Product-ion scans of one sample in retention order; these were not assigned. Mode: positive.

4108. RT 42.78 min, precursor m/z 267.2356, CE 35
```text
<249.0809, 100>
<250.0825, 16>
```

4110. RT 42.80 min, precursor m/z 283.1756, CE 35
```text
<239.1462, 100>
<133.0585, 9>
<177.0465, 6>
<89.1048, 4>
```

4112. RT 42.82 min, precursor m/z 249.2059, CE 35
```text
<172.9663, 100>
<114.9337, 35>
<117.0065, 12>
<174.0708, 11>
<174.9633, 8>
<100.9356, 5>
```

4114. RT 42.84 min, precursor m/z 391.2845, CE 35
```text
<148.9773, 100>
<278.9017, 32>
<166.9330, 20>
<373.2379, 9>
<149.9843, 8>
<260.8545, 6>
```

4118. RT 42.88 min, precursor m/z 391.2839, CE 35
```text
<148.9603, 100>
<278.8745, 33>
<166.9052, 24>
<373.0907, 9>
<150.0120, 5>
<345.0946, 4>
```

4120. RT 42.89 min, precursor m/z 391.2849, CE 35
```text
<149.0281, 100>
<278.9294, 30>
<166.9668, 25>
<373.1651, 10>
<150.0074, 6>
<345.0838, 4>
```

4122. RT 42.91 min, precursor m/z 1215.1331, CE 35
```text
<1169.4470, 100>
<1078.6584, 86>
<1166.7908, 61>
<1065.0493, 55>
<1192.6985, 54>
<1028.8286, 49>
<1129.8411, 46>
<940.3928, 42>
<1058.1543, 42>
<845.2018, 39>
<1155.6329, 36>
<1198.8179, 36>
<1190.1547, 34>
<983.6716, 32>
<862.0354, 26>
<1019.8400, 19>
<822.8756, 15>
```

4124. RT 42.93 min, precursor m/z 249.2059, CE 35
```text
<173.0179, 100>
<115.0177, 34>
<117.0233, 12>
<174.0480, 12>
<230.9916, 6>
<174.9456, 6>
<101.1190, 5>
```

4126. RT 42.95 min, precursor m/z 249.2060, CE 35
```text
<173.0003, 100>
<114.9089, 33>
<174.0384, 13>
<117.0017, 12>
<174.9682, 8>
<101.0352, 6>
<116.0087, 5>
<231.0640, 5>
```

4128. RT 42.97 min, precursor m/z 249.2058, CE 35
```text
<172.9631, 100>
<114.9673, 33>
<116.9508, 13>
<173.9993, 12>
<174.9393, 8>
<101.0048, 6>
<230.8947, 5>
```

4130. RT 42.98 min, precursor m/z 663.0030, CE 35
```text
<616.6663, 100>
<626.7543, 100>
<615.1483, 94>
<617.7424, 89>
<527.1002, 75>
<606.0667, 73>
<631.9303, 53>
<578.7883, 52>
<602.7431, 44>
<625.0923, 43>
<555.8116, 36>
<644.4562, 36>
<560.9108, 35>
<516.8567, 34>
<603.3445, 32>
<625.9616, 31>
<531.4908, 30>
<526.0536, 29>
<620.7979, 27>
<643.7212, 23>
<446.9679, 23>
<593.0772, 22>
<597.5601, 22>
<548.7758, 21>
<485.9852, 20>
<331.3638, 20>
<470.1761, 17>
<546.9206, 17>
```

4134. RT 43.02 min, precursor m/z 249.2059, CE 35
```text
<173.0270, 100>
<114.9641, 32>
<117.0940, 11>
<174.0232, 10>
<174.9889, 7>
<101.0564, 5>
<231.0341, 5>
```

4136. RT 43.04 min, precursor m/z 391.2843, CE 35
```text
<148.9707, 100>
<278.9298, 33>
<166.9279, 24>
<260.7200, 12>
<373.2036, 9>
<150.1011, 6>
<372.2750, 5>
<344.9556, 4>
```

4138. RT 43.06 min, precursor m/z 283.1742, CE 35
```text
<239.0699, 100>
<133.0545, 10>
<177.1152, 8>
```

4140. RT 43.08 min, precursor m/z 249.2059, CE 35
```text
<172.9853, 100>
<114.9230, 33>
<116.9682, 13>
<173.9930, 12>
<175.0309, 8>
<101.0331, 6>
<231.0658, 6>
```

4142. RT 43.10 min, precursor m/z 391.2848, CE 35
```text
<148.9924, 100>
<278.9427, 37>
<166.8930, 27>
<373.3192, 8>
<372.2798, 8>
<150.1294, 4>
```

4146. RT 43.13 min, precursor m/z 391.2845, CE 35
```text
<148.9964, 100>
<278.8812, 33>
<166.9037, 26>
<373.1461, 9>
<150.0169, 7>
<259.9565, 4>
```

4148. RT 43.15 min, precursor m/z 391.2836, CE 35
```text
<149.0204, 100>
<278.8714, 33>
<166.9864, 25>
<150.1644, 9>
<373.1050, 9>
<350.9390, 4>
```

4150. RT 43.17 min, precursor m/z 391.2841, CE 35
```text
<149.0353, 100>
<278.9143, 35>
<167.0007, 21>
<373.1671, 13>
<150.1136, 7>
```

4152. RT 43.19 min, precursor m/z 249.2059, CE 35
```text
<173.0188, 100>
<115.0026, 34>
<117.0499, 14>
<174.1009, 12>
<174.9558, 7>
<101.0948, 6>
<231.0468, 5>
```

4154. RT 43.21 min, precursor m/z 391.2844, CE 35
```text
<148.9696, 100>
<278.9398, 32>
<166.9429, 20>
<373.1590, 8>
<149.9709, 6>
```

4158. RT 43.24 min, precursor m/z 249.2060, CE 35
```text
<173.0153, 100>
<115.0182, 31>
<117.1236, 13>
<174.0261, 12>
<174.9769, 8>
<101.0996, 7>
<231.0561, 4>
```

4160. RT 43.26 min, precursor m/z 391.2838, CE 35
```text
<149.0290, 100>
<278.9178, 34>
<167.0401, 25>
<373.2321, 8>
<260.7247, 8>
<344.9920, 6>
<150.1176, 4>
```

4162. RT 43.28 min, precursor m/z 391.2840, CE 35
```text
<149.0365, 100>
<278.9348, 31>
<166.9890, 24>
<373.0780, 10>
<345.0190, 5>
<150.0988, 5>
```

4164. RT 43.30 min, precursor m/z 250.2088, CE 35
```text
<173.0623, 100>
<114.9866, 34>
<117.0219, 14>
<174.0890, 10>
<175.0592, 8>
<230.9684, 5>
<101.0135, 4>
```

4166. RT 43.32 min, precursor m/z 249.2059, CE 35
```text
<173.0186, 100>
<115.0108, 35>
<117.0303, 14>
<174.0141, 12>
<175.0198, 7>
<100.9683, 7>
<230.9797, 5>
```

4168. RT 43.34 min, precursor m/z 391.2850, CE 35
```text
<149.0746, 100>
<278.9584, 28>
<166.9265, 27>
<373.1269, 8>
<150.1276, 4>
<350.2974, 4>
```

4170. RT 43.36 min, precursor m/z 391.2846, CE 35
```text
<148.9879, 100>
<278.8776, 27>
<166.9800, 25>
<373.1163, 9>
<260.8374, 8>
<150.1009, 6>
<374.0599, 5>
```

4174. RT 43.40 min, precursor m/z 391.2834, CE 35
```text
<148.9348, 100>
<278.9095, 30>
<167.0269, 25>
<373.2253, 9>
<149.9857, 7>
```

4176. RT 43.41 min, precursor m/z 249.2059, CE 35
```text
<173.0724, 100>
<114.9745, 27>
<174.0540, 11>
<101.0220, 7>
<174.9468, 7>
<231.0982, 5>
```

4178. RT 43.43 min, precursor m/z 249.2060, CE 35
```text
<173.0120, 100>
<114.9776, 32>
<117.0196, 14>
<174.0393, 10>
<175.0506, 8>
<101.1111, 7>
<230.9605, 5>
```

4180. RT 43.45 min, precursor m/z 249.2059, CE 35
```text
<172.9641, 100>
<114.9820, 32>
<117.0754, 12>
<174.0555, 12>
<174.9577, 7>
<101.0827, 6>
<230.9603, 5>
```

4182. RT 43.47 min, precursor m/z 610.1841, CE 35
```text
<355.0261, 100>
<356.0345, 22>
<267.0519, 19>
<591.0785, 9>
<281.2065, 8>
<268.1163, 5>
```

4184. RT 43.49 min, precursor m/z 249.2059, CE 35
```text
<172.9530, 100>
<114.9474, 35>
<116.9644, 15>
<174.0922, 12>
<101.0981, 7>
<175.0479, 7>
<231.0365, 5>
```

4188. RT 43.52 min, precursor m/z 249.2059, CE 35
```text
<173.0491, 100>
<114.9380, 34>
<117.0543, 11>
<174.0747, 11>
<175.0713, 7>
<101.0682, 6>
<230.9696, 4>
```

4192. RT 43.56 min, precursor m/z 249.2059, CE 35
```text
<173.0366, 100>
<114.9628, 33>
<174.2072, 12>
<116.9840, 11>
<175.1108, 7>
<100.9480, 5>
```

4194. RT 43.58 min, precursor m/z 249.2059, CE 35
```text
<173.0074, 100>
<114.9671, 32>
<117.0824, 13>
<174.0605, 12>
<230.9737, 7>
<174.9971, 6>
<101.0210, 6>
```

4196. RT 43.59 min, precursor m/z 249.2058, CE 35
```text
<172.9725, 100>
<114.9361, 36>
<116.9899, 14>
<174.0097, 12>
<175.0174, 7>
<100.9236, 6>
<230.9358, 5>
```

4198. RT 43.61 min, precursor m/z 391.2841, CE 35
```text
<149.0222, 100>
<278.9602, 37>
<166.9768, 26>
<260.8668, 11>
<150.0759, 8>
<260.1035, 6>
<373.1837, 6>
<345.0549, 5>
```

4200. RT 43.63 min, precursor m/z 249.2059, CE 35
```text
<173.0119, 100>
<114.9625, 30>
<174.0159, 14>
<117.0693, 10>
<174.9580, 7>
<101.1249, 5>
```

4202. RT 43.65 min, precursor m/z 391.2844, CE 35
```text
<149.0375, 100>
<278.9037, 29>
<166.9681, 22>
<373.3003, 6>
<150.1401, 5>
```

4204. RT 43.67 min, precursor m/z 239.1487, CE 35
```text
<195.0820, 100>
<133.0855, 56>
<89.0650, 26>
<177.0651, 14>
<192.9974, 5>
<151.1654, 5>
```

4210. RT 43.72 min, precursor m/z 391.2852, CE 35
```text
<148.9710, 100>
<278.9356, 34>
<166.9618, 28>
<373.1935, 9>
<150.0469, 7>
<350.8751, 4>
<345.1049, 4>
```

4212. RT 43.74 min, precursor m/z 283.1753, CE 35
```text
<239.0853, 100>
<133.1221, 8>
<177.0464, 8>
<89.0176, 5>
```

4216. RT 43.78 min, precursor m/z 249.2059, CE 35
```text
<172.9950, 100>
<114.9777, 32>
<117.0169, 13>
<174.0139, 11>
<101.0685, 7>
<174.9613, 7>
<230.9178, 5>
```

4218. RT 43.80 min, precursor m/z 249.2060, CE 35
```text
<173.0313, 100>
<114.9810, 36>
<117.0045, 13>
<174.0634, 11>
<174.9382, 7>
<101.0429, 5>
<230.9782, 4>
```

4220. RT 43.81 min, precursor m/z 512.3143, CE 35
```text
<466.9986, 100>
<493.1594, 74>
<470.9727, 65>
<464.8763, 60>
<465.9834, 55>
<494.6666, 46>
<475.3916, 39>
<491.9780, 34>
<419.7271, 33>
<324.2066, 33>
<396.9496, 30>
<259.2893, 30>
<504.9330, 29>
<431.1422, 25>
<468.1241, 22>
<500.1288, 20>
<476.8530, 18>
<470.1655, 17>
<476.0342, 16>
<473.8621, 16>
<454.2293, 15>
<336.7305, 15>
<206.9064, 15>
<452.8205, 14>
<491.1534, 12>
<448.9244, 12>
<376.0019, 11>
<284.0150, 11>
```

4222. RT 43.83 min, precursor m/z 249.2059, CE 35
```text
<173.0173, 100>
<114.9556, 34>
<173.9880, 16>
<117.0492, 14>
<175.0417, 9>
<230.9153, 6>
<101.0913, 6>
```

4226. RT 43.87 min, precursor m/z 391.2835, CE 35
```text
<149.0277, 100>
<278.8861, 29>
<166.9901, 26>
<373.1935, 6>
```

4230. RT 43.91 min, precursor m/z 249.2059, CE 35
```text
<173.0133, 100>
<114.9948, 33>
<117.0795, 15>
<174.0173, 13>
<174.9713, 8>
<100.9991, 6>
```

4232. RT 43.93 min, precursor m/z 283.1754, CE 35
```text
<239.1252, 100>
<132.9951, 10>
<177.0813, 8>
<89.0128, 5>
```

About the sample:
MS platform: LTQ-FT (Thermo Fisher Scientific)
Sample: blank injection
Study: Lotus japonicus flower metabolite analysis
Repository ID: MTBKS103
